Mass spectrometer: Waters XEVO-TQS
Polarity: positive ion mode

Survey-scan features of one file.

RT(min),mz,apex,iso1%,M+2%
8.45,361.767,1.3e8,-,-
8.45,362.791,1.3e8,-,-
8.45,367.978,1.3e8,-,-
8.45,656.658,1.3e8,-,-
8.45,656.594,1.3e8,-,-
8.45,656.530,1.3e8,-,-
8.45,656.466,1.3e8,-,-
8.45,656.786,1.3e8,-,-
8.45,656.722,1.3e8,-,-
8.45,656.402,1.3e8,-,-
8.45,656.850,1.3e8,-,-
8.45,656.210,1.3e8,-,-
8.45,656.978,1.2e8,-,-
8.45,656.338,1.2e8,-,-
8.45,656.914,1.2e8,-,-
8.45,657.042,1.2e8,-,-
8.45,657.106,1.2e8,-,-
8.45,656.274,1.2e8,-,-
8.45,656.082,1.2e8,-,-
8.45,656.146,1.2e8,-,-
8.45,657.170,1.1e8,-,-
8.45,656.018,1.1e8,-,-
8.45,657.234,1.1e8,-,-
8.45,657.298,9.7e7,-,-
8.51,458.830,1.3e8,-,-
8.51,458.895,1.3e8,-,-
8.51,458.959,1.3e8,-,-
8.51,459.535,1.3e8,-,-
8.51,459.855,1.3e8,-,-
8.51,362.279,1.3e8,-,-
8.51,362.343,1.3e8,-,-
8.51,363.304,1.2e8,-,-
8.51,363.368,1.1e8,-,-
8.55,459.471,1.3e8,-,-
8.58,459.215,1.3e8,-,-
8.58,459.279,1.3e8,-,-
8.58,459.151,1.3e8,-,-
8.58,459.087,1.3e8,-,-
8.58,459.023,1.3e8,-,-
8.58,459.407,1.3e8,-,-
8.58,459.343,1.3e8,-,-
8.62,363.176,1.3e8,-,-
8.62,358.310,1.2e8,-,-
8.65,145.465,1.3e8,-,-
8.65,538.027,1.3e8,-,-
8.65,537.899,1.3e8,-,-
8.65,537.835,1.3e8,-,-
8.65,537.771,1.3e8,-,-
8.65,537.707,1.3e8,-,-
8.65,537.643,1.3e8,-,-
8.65,537.579,1.3e8,-,-
8.65,537.515,1.3e8,-,-
8.65,537.451,1.3e8,-,-
8.65,537.387,1.3e8,-,-
8.65,537.323,1.3e8,-,-
8.65,537.259,1.3e8,-,-
8.65,537.195,1.3e8,-,-
8.65,537.131,1.3e8,-,-
8.65,536.107,1.3e8,-,-
8.65,536.043,1.3e8,-,-
8.65,535.979,1.3e8,-,-
8.65,535.915,1.3e8,-,-
8.65,535.851,1.3e8,-,-
8.65,535.787,1.3e8,-,-
8.65,535.723,1.3e8,-,-
8.65,535.659,1.3e8,-,-
8.65,361.703,1.3e8,-,-
8.65,535.594,1.3e8,-,-
8.65,536.171,1.3e8,-,-
8.65,537.067,1.3e8,-,-
8.65,537.003,1.3e8,-,-
8.65,536.939,1.3e8,-,-
8.65,536.875,1.3e8,-,-
8.65,536.811,1.3e8,-,-
8.65,536.747,1.3e8,-,-
8.65,536.235,1.3e8,-,-
8.65,536.619,1.3e8,-,-
8.65,536.555,1.3e8,-,-
8.65,536.491,1.3e8,-,-
8.65,536.427,1.3e8,-,-
8.65,536.363,1.3e8,-,-
8.65,536.299,1.3e8,-,-
8.65,536.683,1.3e8,-,-
8.65,535.530,1.3e8,-,-
8.68,147.386,1.3e8,-,-
8.68,144.440,1.3e8,-,-
8.75,146.489,1.3e8,-,-
8.75,361.767,1.3e8,-,-
8.79,572.215,1.3e8,-,-
8.79,572.151,1.3e8,-,-
8.79,572.087,1.3e8,-,-
8.79,572.023,1.3e8,-,-
8.79,571.959,1.3e8,-,-
8.79,571.895,1.3e8,-,-
8.79,571.831,1.3e8,-,-
8.79,571.767,1.3e8,-,-
8.79,571.703,1.3e8,-,-
8.79,571.639,1.3e8,-,-
8.79,571.575,1.3e8,-,-
8.79,571.511,1.3e8,-,-
8.79,571.447,1.3e8,-,-
8.79,571.383,1.3e8,-,-
8.79,572.279,1.3e8,-,-
8.79,572.407,1.3e8,-,-
8.79,572.343,1.3e8,-,-
8.79,572.471,1.2e8,-,-
8.79,497.181,1.1e8,-,-
8.79,497.053,1.1e8,-,-
8.79,497.373,1.1e8,-,-
8.79,497.309,1.0e8,-,-
8.79,497.117,9.8e7,-,-
8.82,549.615,1.3e8,-,-
8.82,549.551,1.3e8,-,-
8.82,549.487,1.3e8,-,-
8.82,549.423,1.3e8,-,-
8.85,772.725,1.3e8,-,-
8.85,772.597,1.3e8,-,-
8.85,772.533,1.3e8,-,-
8.85,772.405,1.3e8,-,-
8.85,772.341,1.3e8,-,-
8.85,772.277,1.3e8,-,-
8.85,772.213,1.3e8,-,-
8.85,772.469,1.3e8,-,-
8.89,663.188,1.3e8,-,-
8.89,663.316,1.3e8,-,-
8.89,663.124,1.3e8,-,-
8.89,662.996,1.3e8,-,-
8.89,663.060,1.3e8,-,-
8.89,663.444,1.3e8,-,-
8.89,663.380,1.3e8,-,-
8.89,663.572,1.3e8,-,-
8.89,663.252,1.3e8,-,-
8.89,663.508,1.3e8,-,-
8.89,664.020,1.3e8,-,-
8.89,663.636,1.2e8,-,-
8.89,663.956,1.2e8,-,-
8.89,663.700,1.2e8,-,-
8.89,664.149,1.2e8,-,-
8.89,663.892,1.1e8,-,-
9.06,146.489,1.3e8,-,-
9.06,361.639,1.3e8,-,-
9.06,654.994,1.2e8,-,-
9.06,654.738,1.2e8,-,-
9.06,654.930,1.1e8,-,-
9.06,654.866,1.1e8,-,-
9.06,654.674,1.1e8,-,-
9.06,654.802,1.1e8,-,-
9.06,655.122,1.0e8,-,-
9.06,654.610,1.0e8,-,-
9.09,655.058,1.1e8,-,-
9.09,655.250,9.7e7,-,-
9.19,358.374,1.3e8,-,-
9.23,147.386,1.3e8,-,-
9.23,146.489,1.3e8,-,-
9.23,146.425,1.3e8,-,-
9.23,144.440,1.3e8,-,-
9.26,145.465,1.3e8,-,-
9.36,147.450,1.3e8,-,-
9.36,145.657,1.3e8,-,-
9.36,144.248,9.7e7,-,-
